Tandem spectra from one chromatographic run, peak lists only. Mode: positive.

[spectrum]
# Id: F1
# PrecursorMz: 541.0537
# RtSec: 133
m/z;rel_int
108.044;6
128.105;9
156.009;40
204.085;6
271.029;100
272.040;14
273.024;6
345.006;9
363.012;5
498.751;4

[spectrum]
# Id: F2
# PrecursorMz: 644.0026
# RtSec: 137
m/z;rel_int
127.053;9
225.960;9
236.111;9
238.069;12
284.978;8
302.985;9
312.920;9
366.140;9
444.944;10
447.199;11
468.560;10
476.172;9
478.461;10
490.721;9
520.135;11
534.112;10
541.911;8
561.554;11
591.667;13
593.305;10
602.034;11
644.008;100

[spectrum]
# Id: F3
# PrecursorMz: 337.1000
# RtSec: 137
m/z;rel_int
76.025;6
85.089;6
105.033;5
107.092;5
116.067;6
129.101;5
150.080;6
173.011;6
178.131;4
207.086;5
218.082;7
219.959;12
226.032;5
246.962;5
250.110;8
281.047;6
290.165;5
296.161;5
319.157;7
321.249;4
331.205;7
337.100;100

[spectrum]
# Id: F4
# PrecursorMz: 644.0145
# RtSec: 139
m/z;rel_int
129.065;8
129.101;14
131.122;9
170.958;9
173.106;11
189.099;8
330.926;8
383.369;8
416.216;8
449.101;8
482.496;15
499.168;8
531.697;8
545.445;11
549.411;9
561.204;9
561.714;8
564.188;8
602.021;8
640.492;9
641.934;8
644.013;100

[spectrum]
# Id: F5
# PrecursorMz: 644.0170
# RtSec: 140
m/z;rel_int
85.104;7
215.140;13
241.078;7
246.109;8
300.168;6
320.938;8
342.129;10
346.699;6
352.408;6
395.148;6
413.161;8
419.080;8
431.181;11
433.377;7
436.069;7
439.212;9
462.913;7
509.672;7
529.875;6
532.447;6
581.709;6
644.010;100

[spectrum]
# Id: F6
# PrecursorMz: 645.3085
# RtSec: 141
m/z;rel_int
110.094;18
192.107;16
204.089;19
215.140;100
238.096;18
286.117;17
311.900;20
342.130;38
342.702;17
413.197;18
431.170;20
442.771;22
445.857;24
459.006;21
493.794;17
505.444;18
556.755;22
560.209;18
593.318;21
607.512;18
643.371;28
645.311;31

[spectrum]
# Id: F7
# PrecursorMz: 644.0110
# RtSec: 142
m/z;rel_int
144.060;12
214.110;7
215.137;28
259.090;9
392.454;8
393.084;9
398.966;8
454.695;7
460.931;7
485.772;8
487.654;7
496.360;8
510.025;7
534.827;8
541.029;8
543.448;10
543.684;9
546.229;8
571.166;10
629.770;8
637.005;8
644.013;100

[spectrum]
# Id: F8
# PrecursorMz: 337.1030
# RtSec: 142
m/z;rel_int
83.052;7
120.079;9
132.075;6
135.008;8
142.005;6
147.039;6
160.089;6
173.097;11
182.084;7
189.017;8
214.996;8
225.123;7
228.987;7
274.186;12
279.137;8
281.059;7
294.134;7
308.202;8
319.134;11
321.143;8
331.213;14
337.105;100

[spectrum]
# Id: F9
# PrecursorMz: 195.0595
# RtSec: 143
m/z;rel_int
107.053;36
130.046;31
135.044;100
136.048;19
137.005;22
154.951;17
163.822;27
167.156;37
168.016;22
168.915;21
170.958;25
176.975;22

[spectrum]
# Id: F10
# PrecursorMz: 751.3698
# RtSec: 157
m/z;rel_int
126.055;15
138.054;51
139.058;14
144.065;13
168.064;35
181.097;12
186.077;42
204.084;83
205.086;15
234.105;19
310.847;9
312.189;9
313.143;8
366.136;100
367.141;28
426.254;9
545.295;49
546.301;13
589.325;19
610.979;9
663.064;8
670.339;10

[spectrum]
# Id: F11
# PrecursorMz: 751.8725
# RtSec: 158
m/z;rel_int
126.046;8
138.055;57
140.066;8
168.067;33
181.096;9
186.074;20
199.176;9
204.085;36
270.282;10
294.184;13
302.145;7
333.969;8
366.137;100
422.171;8
501.800;8
508.362;8
515.445;8
545.289;25
652.432;8
660.579;8
670.340;7
749.748;12

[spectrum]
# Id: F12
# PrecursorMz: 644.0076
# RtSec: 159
m/z;rel_int
250.087;10
274.152;9
337.209;11
343.134;8
357.426;10
405.231;10
408.838;9
429.444;9
447.115;10
452.960;9
459.523;9
460.918;9
486.017;9
488.281;10
490.919;9
549.808;9
561.090;9
561.719;10
576.427;10
615.224;10
631.784;8
644.005;100

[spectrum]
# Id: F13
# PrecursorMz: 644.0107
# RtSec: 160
m/z;rel_int
170.098;7
246.084;6
315.935;6
361.192;6
376.840;6
380.044;8
446.658;8
469.987;7
498.947;9
506.661;6
515.506;6
529.061;7
529.689;7
555.688;8
581.224;11
584.781;6
599.299;6
615.258;7
639.573;6
640.998;9
641.106;7
644.009;100

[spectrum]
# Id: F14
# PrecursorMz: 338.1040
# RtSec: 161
m/z;rel_int
123.093;17
123.119;18
129.099;16
177.111;21
187.073;16
196.078;16
210.131;16
215.031;18
234.159;16
237.068;17
248.050;23
255.050;17
257.244;17
271.053;16
293.000;20
302.023;27
327.221;20
330.196;18
331.202;16
332.936;20
336.229;26
338.105;100

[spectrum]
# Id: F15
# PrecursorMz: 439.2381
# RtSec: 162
m/z;rel_int
140.078;12
147.044;76
148.043;14
149.080;10
181.160;9
204.100;38
205.101;13
219.116;12
270.940;10
275.157;10
275.179;10
277.810;9
292.199;100
293.204;44
309.311;9
316.695;13
327.390;9
341.151;13
385.709;10
391.404;11
432.836;10
439.238;58

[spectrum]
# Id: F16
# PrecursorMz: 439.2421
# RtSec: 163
m/z;rel_int
133.063;9
147.043;76
148.048;17
203.115;14
204.073;11
204.101;100
221.121;8
256.055;11
275.177;29
292.193;39
295.096;8
313.206;12
320.173;9
322.026;8
327.663;10
384.898;10
406.419;8
416.149;8
422.163;14
432.239;9
437.249;13
439.242;41

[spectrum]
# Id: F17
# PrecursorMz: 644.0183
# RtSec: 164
m/z;rel_int
126.054;70
144.065;68
170.033;61
210.915;70
212.050;70
231.074;64
356.150;64
450.324;84
456.228;73
486.182;61
498.348;66
521.946;68
529.082;59
531.047;100
531.376;66
532.166;61
549.414;59
605.736;61
615.793;64
621.955;59
622.038;82
640.323;66

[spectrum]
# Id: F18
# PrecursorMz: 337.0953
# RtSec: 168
m/z;rel_int
84.048;49
86.099;100
120.082;50
124.100;31
132.071;24
136.008;27
137.106;31
143.119;32
146.043;26
149.045;24
152.076;24
233.933;25
247.056;25
277.112;24
306.191;28
314.957;50
317.029;25
320.178;41
325.188;26
331.212;28
334.847;28
335.103;34

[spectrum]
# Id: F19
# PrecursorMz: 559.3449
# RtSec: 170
m/z;rel_int
174.088;15
180.938;15
201.122;14
236.168;12
255.174;13
270.997;11
297.126;11
297.152;20
315.163;18
333.737;12
348.152;18
380.877;10
386.818;11
428.255;10
433.672;9
440.012;13
517.465;17
530.856;15
541.330;11
545.565;10
557.354;13
559.348;100

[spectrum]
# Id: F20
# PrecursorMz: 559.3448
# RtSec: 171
m/z;rel_int
86.098;17
171.112;9
172.116;13
200.177;9
215.139;11
228.129;14
229.160;10
230.079;8
240.129;8
287.173;12
288.183;12
297.161;11
315.159;19
326.161;8
354.905;8
415.917;10
439.940;12
467.108;9
505.042;9
513.551;8
517.919;11
559.343;100

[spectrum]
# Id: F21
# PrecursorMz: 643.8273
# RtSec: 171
m/z;rel_int
126.048;64
166.120;47
204.088;69
214.143;47
229.150;71
308.987;63
311.945;100
334.300;47
366.140;54
379.924;53
413.481;68
451.235;68
497.020;49
499.826;51
515.228;47
527.226;59
528.044;54
533.165;54
544.292;86
556.551;47
561.725;46
641.356;64

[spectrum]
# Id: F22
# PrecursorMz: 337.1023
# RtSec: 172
m/z;rel_int
86.098;7
118.041;6
119.073;16
120.074;5
132.089;5
157.100;6
176.105;34
177.110;17
185.125;5
198.041;6
236.015;5
277.126;7
286.882;9
299.937;6
302.056;6
308.896;8
311.892;5
313.034;6
322.980;10
327.180;5
335.196;14
337.102;100

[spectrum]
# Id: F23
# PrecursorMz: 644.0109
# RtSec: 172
m/z;rel_int
77.896;8
99.047;10
147.077;6
201.129;6
259.998;7
292.004;7
313.107;6
348.747;9
369.806;8
386.714;10
392.083;8
404.987;6
421.101;8
492.320;7
508.888;7
508.946;6
534.516;8
544.228;8
587.921;7
595.227;7
640.994;7
644.006;100

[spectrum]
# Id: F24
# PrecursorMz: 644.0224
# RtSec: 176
m/z;rel_int
167.114;69
287.856;67
297.011;73
307.028;60
320.098;82
360.967;62
367.155;78
376.001;76
386.016;71
411.052;58
440.430;60
465.561;58
473.010;58
491.109;60
519.480;69
539.089;64
539.906;71
541.493;78
551.833;87
558.996;87
583.000;91
640.997;100

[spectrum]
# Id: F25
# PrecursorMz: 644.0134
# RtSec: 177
m/z;rel_int
242.144;7
247.087;7
272.017;7
286.936;7
324.368;8
407.994;7
427.200;8
433.079;7
458.526;9
471.048;8
489.906;8
494.104;8
526.988;7
536.072;9
553.251;8
562.921;9
564.444;7
580.050;8
592.933;8
622.006;9
641.513;9
644.008;100

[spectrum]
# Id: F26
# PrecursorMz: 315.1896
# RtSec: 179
m/z;rel_int
128.107;10
134.039;10
143.098;7
149.058;100
151.018;8
158.097;9
160.131;9
168.094;7
192.900;8
201.956;8
207.045;7
248.932;7
255.210;7
282.036;7
283.134;7
289.174;10
296.993;8
301.041;8
303.185;8
306.178;16
306.849;9
313.199;20

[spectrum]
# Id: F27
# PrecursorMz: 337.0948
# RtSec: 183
m/z;rel_int
116.064;97
118.990;83
121.073;83
127.035;83
144.079;63
149.098;83
172.086;66
207.073;69
214.901;91
220.876;63
224.887;69
235.999;100
241.124;69
257.091;66
267.087;63
270.192;83
280.113;74
283.059;69
284.157;77
292.039;77
313.207;69
322.918;77

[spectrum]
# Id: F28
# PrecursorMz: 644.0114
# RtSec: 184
m/z;rel_int
147.066;9
155.082;8
279.024;8
343.691;8
357.105;8
397.057;8
411.008;10
461.264;8
463.436;9
472.150;9
526.347;8
527.536;9
537.496;8
539.779;8
551.018;8
562.090;12
578.475;8
584.019;9
628.091;8
635.778;8
641.383;11
644.010;100

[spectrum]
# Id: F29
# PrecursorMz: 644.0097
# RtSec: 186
m/z;rel_int
127.059;9
163.084;10
167.012;9
181.094;11
185.119;10
245.057;10
255.074;10
302.140;10
328.055;9
398.969;12
408.134;10
432.195;9
462.223;10
464.057;10
515.073;11
519.712;10
527.471;12
559.909;9
608.032;9
641.349;10
641.408;11
644.009;100

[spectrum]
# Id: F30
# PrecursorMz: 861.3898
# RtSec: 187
m/z;rel_int
120.081;21
158.054;13
159.091;15
160.090;11
167.038;11
204.137;11
443.112;11
574.915;15
578.167;17
598.108;11
609.434;16
622.026;14
624.427;11
663.571;13
713.324;11
781.025;11
814.642;11
825.224;11
826.582;13
839.873;15
850.805;15
861.386;100

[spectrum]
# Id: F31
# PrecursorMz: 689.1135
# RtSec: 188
m/z;rel_int
113.071;23
120.082;100
132.080;55
136.074;33
159.088;28
170.063;23
186.103;20
197.098;26
253.131;18
253.173;19
265.243;21
413.661;19
456.147;18
487.677;20
491.907;23
527.295;19
588.097;19
622.840;18
639.958;23
668.228;18
669.313;21
686.326;34

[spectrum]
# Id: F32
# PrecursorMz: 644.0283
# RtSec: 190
m/z;rel_int
120.077;60
215.143;60
230.906;52
252.114;54
303.322;96
307.989;48
337.000;48
352.341;100
363.153;54
367.095;50
369.194;54
460.126;54
470.204;52
494.952;62
520.866;50
523.253;68
537.185;60
546.982;72
562.185;60
578.945;58
581.797;82
641.389;56

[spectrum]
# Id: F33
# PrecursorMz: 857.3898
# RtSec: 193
m/z;rel_int
115.082;46
119.055;61
120.085;82
136.076;80
159.092;100
238.117;42
280.129;45
308.148;45
328.194;52
502.274;58
734.106;66
778.851;55
794.791;51
831.656;46
835.892;51
836.661;44
844.111;79
850.138;48
853.118;48
854.237;48
855.166;54
857.386;76

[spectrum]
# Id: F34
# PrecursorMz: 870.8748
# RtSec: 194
m/z;rel_int
130.060;54
159.097;100
184.046;59
213.035;59
406.848;54
469.080;57
469.530;51
486.412;62
517.512;56
547.449;51
581.131;52
650.337;57
755.513;85
776.960;52
826.602;66
843.900;66
861.112;57
865.224;57
865.610;62
866.649;57
867.629;64
868.324;54

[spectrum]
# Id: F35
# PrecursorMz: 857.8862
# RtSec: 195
m/z;rel_int
115.059;49
130.066;53
136.078;71
159.087;38
233.075;45
272.175;42
304.075;40
496.185;41
515.661;52
525.330;38
648.138;39
653.256;40
706.485;46
790.329;40
824.588;43
836.837;40
839.672;49
840.715;42
847.786;40
850.120;51
850.406;41
857.892;100

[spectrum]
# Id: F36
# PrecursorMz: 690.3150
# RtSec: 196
m/z;rel_int
84.047;13
86.097;34
120.082;100
130.062;21
132.078;15
136.075;42
155.094;15
159.095;20
167.078;16
170.060;21
181.094;15
197.100;16
237.068;23
251.104;16
308.141;16
410.241;15
514.156;15
525.600;13
614.842;13
620.868;13
683.306;14
686.497;15

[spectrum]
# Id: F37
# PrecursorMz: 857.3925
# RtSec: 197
m/z;rel_int
120.043;17
120.082;29
130.067;27
136.071;27
147.048;18
159.092;37
230.132;18
354.807;17
613.239;20
691.619;20
692.311;19
717.028;18
737.306;17
739.847;19
770.737;19
791.299;19
791.851;17
803.501;17
853.356;34
853.874;17
854.409;21
857.389;100

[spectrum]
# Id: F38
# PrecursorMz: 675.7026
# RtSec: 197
m/z;rel_int
95.065;24
120.079;74
130.066;40
136.076;56
143.094;23
159.058;23
159.090;100
160.090;44
191.115;38
299.180;29
303.152;20
313.126;23
516.527;24
571.973;20
608.426;20
613.371;33
615.232;30
656.790;21
666.270;21
669.721;44
673.860;35
675.696;62

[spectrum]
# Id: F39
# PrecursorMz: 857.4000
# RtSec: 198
m/z;rel_int
130.068;64
130.100;60
159.093;100
172.109;55
225.175;60
294.129;74
358.144;53
383.076;60
392.253;53
426.082;60
492.088;57
628.948;59
647.586;50
676.804;60
691.351;71
704.961;50
728.804;74
746.699;74
775.202;57
803.628;57
817.477;59
848.301;52

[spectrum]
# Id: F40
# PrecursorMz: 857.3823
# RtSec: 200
m/z;rel_int
132.077;26
136.075;39
159.092;100
191.116;33
254.155;25
381.339;29
474.904;24
478.173;25
501.191;31
636.049;24
699.047;27
725.589;26
731.045;29
758.779;24
777.473;31
826.395;25
830.131;24
830.331;25
842.626;29
849.818;28
851.615;26
857.378;62

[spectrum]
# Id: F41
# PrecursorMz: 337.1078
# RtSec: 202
m/z;rel_int
162.109;46
164.992;42
178.008;46
191.074;48
198.000;40
205.038;42
223.060;72
235.087;44
237.103;48
252.057;46
258.042;48
259.930;58
262.967;50
292.920;44
293.085;46
296.267;100
296.920;40
297.021;58
313.203;58
314.179;44
318.212;46
332.206;46

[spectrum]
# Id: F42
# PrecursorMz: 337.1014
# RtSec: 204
m/z;rel_int
86.095;59
112.992;97
139.120;59
148.029;54
152.980;68
160.130;84
176.107;78
178.083;95
180.892;51
180.932;65
206.874;54
225.224;76
230.081;84
244.940;65
272.033;59
284.731;68
288.891;54
302.114;62
321.310;68
324.897;51
330.914;54
331.228;100

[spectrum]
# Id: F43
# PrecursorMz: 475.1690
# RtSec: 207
m/z;rel_int
97.031;12
121.091;8
126.021;8
144.099;9
266.031;10
274.056;9
282.909;9
288.183;10
299.137;100
300.144;11
301.140;11
337.045;11
337.186;11
345.976;10
370.221;11
397.012;8
408.180;11
425.073;11
433.221;10
446.969;8
453.963;9
475.175;23

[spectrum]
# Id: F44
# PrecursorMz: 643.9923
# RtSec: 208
m/z;rel_int
175.001;53
204.962;59
229.095;67
297.142;59
306.344;84
331.215;84
345.167;69
369.279;75
411.914;78
453.419;73
477.038;100
498.973;57
502.669;65
519.047;61
519.358;57
554.492;63
561.326;55
582.974;82
602.024;63
621.396;63
640.588;69
641.544;71

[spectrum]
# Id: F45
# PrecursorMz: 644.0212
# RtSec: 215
m/z;rel_int
117.070;54
217.065;64
288.848;50
301.153;50
333.036;63
337.121;54
362.226;50
385.198;50
414.008;71
456.232;64
456.823;57
466.162;55
479.120;54
508.757;54
548.741;54
556.020;66
564.226;59
577.008;52
596.904;63
604.502;80
637.993;61
641.255;100

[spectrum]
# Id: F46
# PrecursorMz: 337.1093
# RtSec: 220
m/z;rel_int
110.071;62
125.948;50
149.020;55
154.077;69
174.134;62
221.151;60
234.980;52
253.009;64
272.959;60
276.025;52
284.894;62
285.036;79
286.884;52
293.009;81
302.845;64
306.157;71
310.914;57
319.105;79
321.975;55
331.219;100
333.152;64
335.216;57

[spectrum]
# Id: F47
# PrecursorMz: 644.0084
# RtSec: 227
m/z;rel_int
164.985;7
192.017;6
312.236;7
334.074;6
336.411;7
379.133;7
435.253;7
442.867;9
481.077;7
485.954;6
491.103;7
502.240;17
503.213;7
504.204;8
520.230;7
549.442;6
575.231;7
609.336;7
620.047;7
637.151;6
640.996;6
644.005;100

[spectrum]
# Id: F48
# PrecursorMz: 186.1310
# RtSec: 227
m/z;rel_int
83.049;8
97.993;7
121.064;6
123.071;7
127.090;12
145.101;9
162.004;7
162.965;9
163.113;100
168.215;7
169.172;11
181.009;16
181.100;5
181.127;54
183.070;8
183.128;6
186.134;16

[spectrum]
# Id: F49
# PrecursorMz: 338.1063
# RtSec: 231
m/z;rel_int
81.076;37
103.054;27
109.103;32
110.981;35
147.173;31
185.001;36
192.957;24
197.129;24
199.060;29
217.147;34
220.122;34
253.881;24
255.998;34
267.096;44
275.971;27
294.136;29
296.327;29
298.994;28
303.187;31
323.075;29
331.212;57
338.105;100

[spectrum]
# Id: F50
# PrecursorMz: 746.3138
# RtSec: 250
m/z;rel_int
238.099;8
265.121;7
279.107;7
281.131;7
295.111;8
296.109;8
297.120;50
298.119;17
303.133;8
359.956;7
436.179;8
465.223;7
466.231;10
477.984;12
583.147;8
583.253;100
584.259;42
585.268;25
663.881;7
680.829;7
692.673;8
737.772;8

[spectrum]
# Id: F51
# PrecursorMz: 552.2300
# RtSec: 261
m/z;rel_int
355.417;4
395.225;32
396.225;6
413.235;31
414.247;5
415.222;4
431.248;22
432.246;5
449.253;6
478.362;4
493.190;21
494.197;5
511.203;33
512.197;5
527.208;4
529.214;100
530.221;25
531.220;8

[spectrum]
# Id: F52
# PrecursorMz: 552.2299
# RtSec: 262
m/z;rel_int
161.136;4
175.147;4
266.890;5
299.125;5
395.227;14
396.232;9
397.228;4
413.236;51
414.243;14
431.245;23
493.200;17
494.189;8
511.203;33
512.212;7
529.216;100
530.221;24
531.211;10

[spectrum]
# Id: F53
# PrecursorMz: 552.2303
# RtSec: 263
m/z;rel_int
395.227;16
396.233;5
413.190;6
413.235;30
414.239;14
415.242;7
431.251;27
432.246;6
450.271;5
493.194;14
494.198;5
511.201;20
512.210;9
513.215;8
529.136;5
529.216;100
530.222;23
531.202;8

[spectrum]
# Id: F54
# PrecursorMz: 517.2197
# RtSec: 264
m/z;rel_int
120.085;8
142.938;100
183.961;8
191.140;8
229.035;9
229.057;8
261.035;8
269.121;8
298.905;9
327.201;8
335.960;7
355.185;8
376.128;12
399.306;11
412.410;11
428.044;9
473.883;10
500.328;8
500.535;8
514.303;11
514.394;8
517.224;70

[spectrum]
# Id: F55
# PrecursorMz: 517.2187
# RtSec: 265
m/z;rel_int
135.118;6
142.939;100
171.117;6
175.150;6
245.069;7
285.012;6
287.127;9
339.080;7
341.283;6
348.084;6
374.912;7
417.251;7
441.102;8
446.036;6
472.082;8
477.163;6
478.963;7
488.244;8
502.281;7
509.517;7
515.075;6
517.218;35

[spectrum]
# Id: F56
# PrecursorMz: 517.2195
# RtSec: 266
m/z;rel_int
142.939;100
145.023;7
160.949;8
162.114;7
239.118;6
239.176;6
265.128;5
299.139;7
351.168;5
356.072;5
357.260;8
358.221;5
388.203;5
397.956;6
399.323;5
410.222;5
458.754;5
496.229;10
500.324;5
514.302;8
515.319;11
517.220;42

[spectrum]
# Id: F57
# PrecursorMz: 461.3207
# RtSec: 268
m/z;rel_int
87.106;8
157.088;6
203.024;6
207.978;6
223.153;6
238.988;6
260.140;7
265.941;7
270.153;7
275.151;6
290.020;11
300.922;8
343.155;11
359.290;7
361.164;10
402.106;7
430.819;7
439.243;10
448.917;7
449.030;10
458.818;10
461.319;100

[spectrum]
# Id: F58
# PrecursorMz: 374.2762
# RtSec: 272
m/z;rel_int
145.100;6
159.115;7
185.131;4
199.147;6
213.162;7
227.142;5
239.177;8
245.153;9
254.203;6
255.209;4
273.183;4
337.250;7
355.261;100
356.264;32
357.269;5
374.273;10

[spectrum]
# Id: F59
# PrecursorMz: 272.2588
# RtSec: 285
m/z;rel_int
85.105;23
95.020;16
122.030;24
158.999;28
175.014;19
176.001;22
187.108;34
190.962;20
198.143;30
198.988;17
217.203;24
218.949;21
224.979;18
228.042;26
229.031;25
230.245;19
232.930;16
248.888;18
251.174;20
254.250;100
257.018;21
270.140;31

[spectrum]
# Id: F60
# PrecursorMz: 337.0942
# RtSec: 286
m/z;rel_int
91.047;25
91.071;33
102.970;24
129.071;34
132.928;40
152.086;30
178.059;31
184.070;38
211.078;33
213.970;29
221.044;41
222.938;25
253.124;25
256.874;26
265.117;25
271.951;36
306.969;27
310.005;42
314.996;37
329.989;33
331.214;100
335.224;36

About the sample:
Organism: Homo sapiens
Acquired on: impact
Study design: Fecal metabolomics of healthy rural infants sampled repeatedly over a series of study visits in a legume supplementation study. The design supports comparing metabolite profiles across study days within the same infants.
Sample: material: feces; time: day 6; clinical group: healthy; extract: ethanol-water (9:1); method: C18 reverse phase, ESI positive, Maxis Impact HD
Data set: Malawi Legume Study
Keywords: Stool, metabolomics
Repository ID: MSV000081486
